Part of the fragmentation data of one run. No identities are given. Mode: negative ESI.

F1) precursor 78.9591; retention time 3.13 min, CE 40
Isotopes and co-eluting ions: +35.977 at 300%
#mass|relative abundance [%]
78.9591|100.00
69.0242|1.77
63.9623|6.39
54.1357|1.55

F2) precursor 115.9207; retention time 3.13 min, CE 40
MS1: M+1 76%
#mass|relative abundance [%]
115.9207|100.00
99.9258|44.36

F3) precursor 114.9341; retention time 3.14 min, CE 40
#mass|relative abundance [%]
114.9341|100.00
97.9314|28.44
72.0569|2.09

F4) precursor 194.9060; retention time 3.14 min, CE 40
#mass|relative abundance [%]
181.0018|65.04
178.9035|16.09
177.8953|100.00
160.8936|8.13
153.0196|4.48
153.0066|3.32
135.0090|17.55
125.0244|5.98
117.9290|8.56
116.9288|3.91
107.0139|3.70
79.0188|2.46

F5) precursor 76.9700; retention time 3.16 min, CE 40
#mass|relative abundance [%]
76.9701|100.00
61.9640|0.67
59.9850|1.98
59.9671|2.93

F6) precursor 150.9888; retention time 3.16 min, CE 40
#mass|relative abundance [%]
150.9889|100.00
136.0166|44.46
134.9581|3.54
122.9852|3.02
121.0294|4.34
108.0215|2.58
107.0503|4.31
93.0016|1.91
91.0188|4.13
78.9859|18.58
78.9591|5.37
76.9700|2.64
74.9907|6.04
63.9623|5.97

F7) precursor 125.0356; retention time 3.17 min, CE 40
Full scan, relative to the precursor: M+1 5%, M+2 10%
#mass|relative abundance [%]
125.0354|100.00
113.8527|26.76
100.7649|23.74
63.5772|23.56
63.2866|21.69

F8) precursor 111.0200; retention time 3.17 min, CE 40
#mass|relative abundance [%]
111.0201|100.00
80.9649|8.45
79.9575|27.79

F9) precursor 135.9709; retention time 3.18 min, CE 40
#mass|relative abundance [%]
135.9709|22.58
109.9420|100.00
100.9262|3.99
80.9649|3.75
64.0056|2.72

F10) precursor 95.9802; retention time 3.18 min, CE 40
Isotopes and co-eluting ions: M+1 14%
#mass|relative abundance [%]
95.9806|31.62
77.9696|100.00

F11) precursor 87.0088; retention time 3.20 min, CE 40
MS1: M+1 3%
#mass|relative abundance [%]
87.0086|100.00
56.2571|22.73
51.1761|20.75

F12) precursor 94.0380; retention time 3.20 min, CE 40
#mass|relative abundance [%]
94.0379|100.00
81.0051|1.19
76.9700|16.88
73.8888|1.10
66.0429|1.65
66.0348|5.91
61.9715|1.04

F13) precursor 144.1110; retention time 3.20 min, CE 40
#mass|relative abundance [%]
144.1113|50.26
138.2863|22.80
99.9257|100.00
76.4055|22.01
69.4399|20.00
65.5643|20.69
58.3823|21.78
55.1293|18.57

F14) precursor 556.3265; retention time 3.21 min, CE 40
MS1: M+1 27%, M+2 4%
#mass|relative abundance [%]
544.6539|11.40
533.8246|13.07
435.2521|22.83
409.2367|54.54
255.2338|100.00
244.7961|11.68
180.0200|23.50
176.9535|12.46
152.9953|55.96
137.0022|13.38
125.0010|17.91
106.9417|12.12
78.9591|81.69
66.0158|11.97

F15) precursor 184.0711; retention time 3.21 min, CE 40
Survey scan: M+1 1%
#mass|relative abundance [%]
184.0712|74.22
140.0814|100.00
138.0659|4.37
83.0597|4.95

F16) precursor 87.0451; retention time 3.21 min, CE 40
#mass|relative abundance [%]
87.0451|100.00
74.2800|16.45
68.8810|15.64
63.6584|14.81
55.6847|14.22
54.7246|15.58
51.5697|14.88

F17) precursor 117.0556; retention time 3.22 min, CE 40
#mass|relative abundance [%]
99.9258|100.00

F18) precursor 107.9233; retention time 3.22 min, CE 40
#mass|relative abundance [%]
107.9235|2.22
100.9260|7.21
99.9259|100.00

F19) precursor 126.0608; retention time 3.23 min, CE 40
#mass|relative abundance [%]
126.0611|100.00
102.9362|21.81
69.8569|19.40
69.5663|18.59
59.3581|23.18

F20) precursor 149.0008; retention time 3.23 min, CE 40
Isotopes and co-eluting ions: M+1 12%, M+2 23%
#mass|relative abundance [%]
148.9994|67.72
78.9590|100.00
74.9906|13.07
66.0566|6.37

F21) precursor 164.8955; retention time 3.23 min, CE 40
#mass|relative abundance [%]
164.8956|100.00
150.0321|3.07
149.0095|98.88
147.8927|6.84
147.0450|2.77
121.0295|13.45
93.0344|2.25
93.0014|3.20
91.0219|4.45
74.9907|9.22

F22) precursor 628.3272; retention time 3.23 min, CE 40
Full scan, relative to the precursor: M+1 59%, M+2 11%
#mass|relative abundance [%]
504.4790|28.61
230.9193|31.32
207.9267|33.57
171.9751|34.30
152.9960|100.00
100.0574|29.10
78.9591|87.60

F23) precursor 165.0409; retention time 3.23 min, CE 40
#mass|relative abundance [%]
165.0408|19.73
150.0324|3.09
149.0096|100.00
147.8927|5.59
147.0451|2.90
121.0295|14.89
93.0344|2.96
93.0012|3.39
91.0220|4.04
74.9907|9.04

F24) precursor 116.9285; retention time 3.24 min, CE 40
#mass|relative abundance [%]
103.7155|2.65
100.9259|100.00
79.7943|2.53
70.1252|2.33
50.2659|2.23

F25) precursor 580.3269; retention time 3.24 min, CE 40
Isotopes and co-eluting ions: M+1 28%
#mass|relative abundance [%]
503.3005|10.82
460.2581|19.54
459.2535|18.54
433.2381|73.88
279.2333|81.25
261.2543|9.99
217.9502|9.57
152.9958|77.44
144.9825|8.89
125.0013|16.71
93.1037|8.77
78.9590|100.00

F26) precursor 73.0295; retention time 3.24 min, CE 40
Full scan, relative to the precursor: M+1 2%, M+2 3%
#mass|relative abundance [%]
73.0295|100.00
63.4162|1.12

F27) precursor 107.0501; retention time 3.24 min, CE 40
#mass|relative abundance [%]
107.0502|100.00
99.9259|13.39
97.9313|7.42
70.9594|2.13

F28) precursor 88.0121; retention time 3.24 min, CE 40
#mass|relative abundance [%]
88.0119|100.00
82.9369|47.64
76.0416|50.42

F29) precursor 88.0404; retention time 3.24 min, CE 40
#mass|relative abundance [%]
88.0404|100.00
61.9845|10.31
55.9296|10.19

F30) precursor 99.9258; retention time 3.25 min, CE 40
#mass|relative abundance [%]
99.9258|100.00
50.3790|1.37

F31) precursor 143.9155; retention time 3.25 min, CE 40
#mass|relative abundance [%]
112.8412|15.10
109.0423|18.52
99.9258|100.00
74.0250|43.21

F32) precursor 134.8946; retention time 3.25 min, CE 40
#mass|relative abundance [%]
134.8948|100.00
99.9258|6.01
71.9809|0.92

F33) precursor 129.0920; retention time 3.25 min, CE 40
#mass|relative abundance [%]
129.0922|100.00
99.4235|13.21
94.4037|13.15
64.6076|14.10

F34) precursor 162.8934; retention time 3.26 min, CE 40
#mass|relative abundance [%]
162.8936|100.00
147.0301|0.66
145.8906|7.69
135.0451|0.82
133.0661|2.55
119.0503|0.98
116.9210|1.52
89.0428|0.95
78.9590|1.41

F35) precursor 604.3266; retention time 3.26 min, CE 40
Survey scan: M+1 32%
#mass|relative abundance [%]
383.4406|55.13
224.2073|52.78
154.1912|53.42
85.1128|54.05
78.9594|100.00
50.9117|53.61

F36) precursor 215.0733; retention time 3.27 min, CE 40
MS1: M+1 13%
#mass|relative abundance [%]
215.0736|90.58
198.8576|3.28
197.8569|63.57
173.0932|11.63
171.1030|3.67
129.1040|2.67
129.0365|100.00
126.9300|5.59
116.9286|21.17
114.9342|26.10
105.8847|2.33
99.9260|2.20
81.9529|3.48
58.0296|3.98

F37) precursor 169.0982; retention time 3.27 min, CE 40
#mass|relative abundance [%]
169.0992|7.64
152.9682|24.76
150.9889|100.00
125.0971|9.59
76.9691|6.88

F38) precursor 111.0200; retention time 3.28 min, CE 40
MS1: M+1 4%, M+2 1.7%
#mass|relative abundance [%]
107.6127|83.01
82.5459|79.15
68.9956|100.00
59.0631|76.56

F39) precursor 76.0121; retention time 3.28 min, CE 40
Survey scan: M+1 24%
#mass|relative abundance [%]
76.0119|100.00
71.1103|16.26
62.8637|15.89
60.9667|37.72
52.5264|16.77
51.2822|14.50

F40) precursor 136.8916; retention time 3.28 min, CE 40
#mass|relative abundance [%]
136.8918|100.00
132.8916|1.23
120.9587|1.07
99.9257|3.73
93.0346|1.65
72.9854|1.32
65.0014|3.15

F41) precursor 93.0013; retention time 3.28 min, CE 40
#mass|relative abundance [%]
93.0013|20.81
76.9877|51.61
74.9908|60.28
73.0117|15.31
65.0396|100.00

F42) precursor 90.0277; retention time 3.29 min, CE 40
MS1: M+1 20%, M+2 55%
#mass|relative abundance [%]
90.0278|100.00
74.9907|11.66
73.6304|6.49
55.1967|5.72

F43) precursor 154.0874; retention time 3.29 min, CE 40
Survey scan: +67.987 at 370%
#mass|relative abundance [%]
154.0872|100.00
127.0261|49.37
108.0553|3.85
85.0043|35.69
74.0878|4.14
66.0098|5.37

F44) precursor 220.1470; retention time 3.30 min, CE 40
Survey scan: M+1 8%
#mass|relative abundance [%]
220.1474|100.00
205.1235|29.69
202.8507|1.13
148.0872|1.68
148.0529|6.10
146.0820|0.99
90.0448|0.89
88.0406|4.32
71.0500|1.37
71.0135|0.84
59.0137|1.26
55.0444|1.02
55.0391|1.02
55.0362|1.03

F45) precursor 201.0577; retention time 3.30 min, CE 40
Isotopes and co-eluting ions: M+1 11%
#mass|relative abundance [%]
201.0578|53.96
115.0208|100.00
99.9259|5.80

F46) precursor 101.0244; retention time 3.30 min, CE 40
#mass|relative abundance [%]
57.0343|100.00

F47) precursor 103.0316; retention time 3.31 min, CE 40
#mass|relative abundance [%]
97.9706|7.85
97.3469|6.59
89.6486|6.12
75.2728|6.03
60.4426|5.77
59.0137|100.00

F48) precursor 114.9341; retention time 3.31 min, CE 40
#mass|relative abundance [%]
114.9341|100.00
101.9529|1.70
97.9314|32.08

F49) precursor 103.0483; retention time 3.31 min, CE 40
#mass|relative abundance [%]
88.8547|5.56
65.2490|5.38
59.0137|100.00
52.7269|5.08
50.9338|5.58

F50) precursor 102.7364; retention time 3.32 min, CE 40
#mass|relative abundance [%]
86.1600|7.78
59.0137|100.00
54.1976|6.83
53.2160|6.71
51.8142|6.66
51.6182|6.32

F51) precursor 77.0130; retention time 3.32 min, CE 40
#mass|relative abundance [%]
61.9641|21.20
59.9850|92.82
59.9671|100.00

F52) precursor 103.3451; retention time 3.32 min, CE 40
#mass|relative abundance [%]
59.0137|100.00

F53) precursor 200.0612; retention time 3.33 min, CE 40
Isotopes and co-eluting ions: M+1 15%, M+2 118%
#mass|relative abundance [%]
200.0616|57.42
115.0208|4.56
114.0245|100.00
99.9259|9.74

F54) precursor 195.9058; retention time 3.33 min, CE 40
#mass|relative abundance [%]
195.9061|100.00
181.0019|58.20
178.9032|13.60
177.8954|79.59
160.8927|5.70
153.0193|6.48
135.0088|18.33
125.0248|3.85
123.0092|2.12
117.9291|9.42
116.9286|6.04
107.0142|3.07
79.9576|1.74

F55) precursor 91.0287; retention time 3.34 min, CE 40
#mass|relative abundance [%]
91.0289|3.02
74.9908|100.00
59.9672|7.51

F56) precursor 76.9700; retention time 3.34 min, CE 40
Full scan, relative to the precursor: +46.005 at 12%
#mass|relative abundance [%]
76.9701|100.00
61.9640|0.90
59.9851|1.80
59.9672|2.53

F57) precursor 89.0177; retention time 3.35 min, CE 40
#mass|relative abundance [%]
87.0087|92.76
82.1834|59.97
71.0140|100.00
58.1640|67.12
55.8029|58.01
50.8273|59.50

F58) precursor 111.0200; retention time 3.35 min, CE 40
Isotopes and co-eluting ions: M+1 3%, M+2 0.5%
#mass|relative abundance [%]
111.0200|100.00
87.0508|8.39
76.6472|9.56
68.1463|8.40
51.1472|7.06

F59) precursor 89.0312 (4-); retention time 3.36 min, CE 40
#mass|relative abundance [%]
286.0050|73.10
207.5820|63.95
172.0469|57.43
97.2855|72.01
87.0646|60.91
77.7366|58.24
71.0137|100.00
54.7928|62.00

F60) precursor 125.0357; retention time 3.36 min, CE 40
#mass|relative abundance [%]
125.0357|100.00
89.7616|45.92
83.2358|46.19
76.3885|48.10
70.7830|43.65
60.6555|47.00

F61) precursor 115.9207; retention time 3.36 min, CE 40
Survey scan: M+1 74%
#mass|relative abundance [%]
115.9207|100.00
99.9258|45.75
86.0820|1.90

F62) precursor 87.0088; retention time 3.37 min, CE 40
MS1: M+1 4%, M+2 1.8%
#mass|relative abundance [%]
87.0088|100.00
68.7093|23.59
61.5168|20.19

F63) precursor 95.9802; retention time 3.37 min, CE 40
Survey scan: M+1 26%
#mass|relative abundance [%]
95.9807|30.74
77.9696|100.00
76.9698|2.21
69.0093|4.45

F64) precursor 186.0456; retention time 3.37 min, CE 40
#mass|relative abundance [%]
186.0457|100.00
142.0663|3.73
115.0208|1.31
114.0245|62.70
74.0247|2.30
71.0137|2.91

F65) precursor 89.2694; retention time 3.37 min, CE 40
#mass|relative abundance [%]
71.0139|100.00
59.2144|80.21

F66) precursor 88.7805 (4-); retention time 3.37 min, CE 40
#mass|relative abundance [%]
229.1462|88.60
215.3519|58.94
210.5018|57.28
207.2183|71.26
202.2904|66.68
157.2794|78.37
114.4237|69.05
80.1661|70.13
71.0136|100.00
62.9603|71.88

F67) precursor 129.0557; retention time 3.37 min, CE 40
#mass|relative abundance [%]
90.6046|92.87
66.4602|86.91
55.6926|100.00
53.7998|92.18

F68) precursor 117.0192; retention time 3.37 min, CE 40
#mass|relative abundance [%]
99.9259|100.00
83.9311|2.07

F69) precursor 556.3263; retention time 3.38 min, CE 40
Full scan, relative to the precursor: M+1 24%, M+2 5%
#mass|relative abundance [%]
435.2523|25.81
409.2370|70.46
398.9393|10.92
304.2504|18.26
255.2336|96.24
227.1127|11.67
180.0192|17.25
152.9959|66.41
125.0011|32.28
111.9569|7.59
96.9697|9.17
78.9591|100.00

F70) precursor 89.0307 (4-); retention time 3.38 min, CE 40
#mass|relative abundance [%]
304.2650|68.27
240.5625|39.86
228.5379|100.00
219.2373|42.92
180.0607|41.71
171.4793|40.30
155.2702|39.07
146.6075|40.02
146.4236|43.02
125.7421|42.45
120.3010|44.56
87.0089|68.17
86.2703|41.24
71.0134|63.46

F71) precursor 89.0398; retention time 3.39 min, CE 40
#mass|relative abundance [%]
87.0089|70.29
71.0138|100.00
57.8868|65.27

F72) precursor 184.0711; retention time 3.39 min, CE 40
#mass|relative abundance [%]
184.0712|83.15
140.0813|100.00
138.0653|4.32
98.0334|2.27

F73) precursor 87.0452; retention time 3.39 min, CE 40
#mass|relative abundance [%]
87.0452|100.00
80.0577|13.29
51.1581|14.05

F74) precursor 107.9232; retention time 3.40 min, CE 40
#mass|relative abundance [%]
107.9232|2.97
100.9262|7.21
99.9258|100.00

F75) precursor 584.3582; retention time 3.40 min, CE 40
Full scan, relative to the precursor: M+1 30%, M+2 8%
#mass|relative abundance [%]
466.2839|13.27
463.2874|24.11
437.2640|59.08
304.2495|21.22
283.2659|70.90
242.2558|15.87
226.1632|12.81
152.9963|62.79
125.0010|40.01
96.9698|20.56
89.0244|21.68
78.9589|100.00

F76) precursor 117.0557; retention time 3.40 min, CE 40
#mass|relative abundance [%]
99.9258|100.00

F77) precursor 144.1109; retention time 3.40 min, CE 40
#mass|relative abundance [%]
144.1106|100.00
99.9255|98.76
94.0159|31.80
74.0246|74.42
55.9351|34.83

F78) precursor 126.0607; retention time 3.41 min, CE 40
#mass|relative abundance [%]
126.0607|100.00
102.9465|58.69
73.3800|41.04

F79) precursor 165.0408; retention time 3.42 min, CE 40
#mass|relative abundance [%]
165.0409|19.84
150.0321|3.64
149.0096|100.00
147.8927|8.02
121.0659|3.10
121.0295|16.12
119.0501|3.78
93.0346|4.06
93.0014|2.27
91.0220|4.02
79.9572|2.36
74.9908|8.97

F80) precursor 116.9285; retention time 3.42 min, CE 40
#mass|relative abundance [%]
100.9260|100.00
93.3732|2.62
80.3186|2.45
53.3564|2.48
51.7676|2.28

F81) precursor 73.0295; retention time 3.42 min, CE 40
#mass|relative abundance [%]
73.0295|100.00
61.9092|0.89

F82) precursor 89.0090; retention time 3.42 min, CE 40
#mass|relative abundance [%]
82.8779|61.04
75.2431|57.99
71.0139|100.00
64.1150|59.33
58.0982|62.69
52.4336|49.86

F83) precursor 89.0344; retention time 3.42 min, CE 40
#mass|relative abundance [%]
87.1089|87.13
71.0142|100.00
64.9753|83.44
62.9281|90.81

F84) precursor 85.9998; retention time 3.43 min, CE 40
#mass|relative abundance [%]
85.9997|100.00
72.4680|7.50
68.4623|9.48
57.0809|7.43
51.5207|8.35

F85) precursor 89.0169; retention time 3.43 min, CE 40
#mass|relative abundance [%]
87.0089|65.58
72.9932|16.78
71.0139|100.00

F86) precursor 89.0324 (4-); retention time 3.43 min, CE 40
#mass|relative abundance [%]
239.7814|95.52
75.5160|100.00

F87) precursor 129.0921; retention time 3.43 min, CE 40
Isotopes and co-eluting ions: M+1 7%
#mass|relative abundance [%]
129.0926|100.00
90.7846|14.16
59.9781|15.08

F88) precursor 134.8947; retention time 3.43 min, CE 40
#mass|relative abundance [%]
134.8949|100.00
102.9894|0.79
99.9260|5.32

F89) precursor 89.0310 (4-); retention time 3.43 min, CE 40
#mass|relative abundance [%]
263.7804|66.14
229.5199|100.00
183.9444|74.10
182.4236|70.17
172.6880|65.57
119.8830|59.46
109.8143|69.42
97.7958|69.42
80.6749|63.69
51.9029|60.67
51.7666|58.07

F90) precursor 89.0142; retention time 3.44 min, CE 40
#mass|relative abundance [%]
87.0089|100.00
80.7000|74.73
73.1665|67.12
53.7394|73.56

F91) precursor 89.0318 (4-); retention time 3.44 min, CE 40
#mass|relative abundance [%]
87.0088|72.97
78.7169|19.82
71.0139|100.00

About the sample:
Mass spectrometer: Thermo Q Exactive HF-X Orbitrap
Run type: pooled QC
Method: negative ion data-dependent MS/MS
This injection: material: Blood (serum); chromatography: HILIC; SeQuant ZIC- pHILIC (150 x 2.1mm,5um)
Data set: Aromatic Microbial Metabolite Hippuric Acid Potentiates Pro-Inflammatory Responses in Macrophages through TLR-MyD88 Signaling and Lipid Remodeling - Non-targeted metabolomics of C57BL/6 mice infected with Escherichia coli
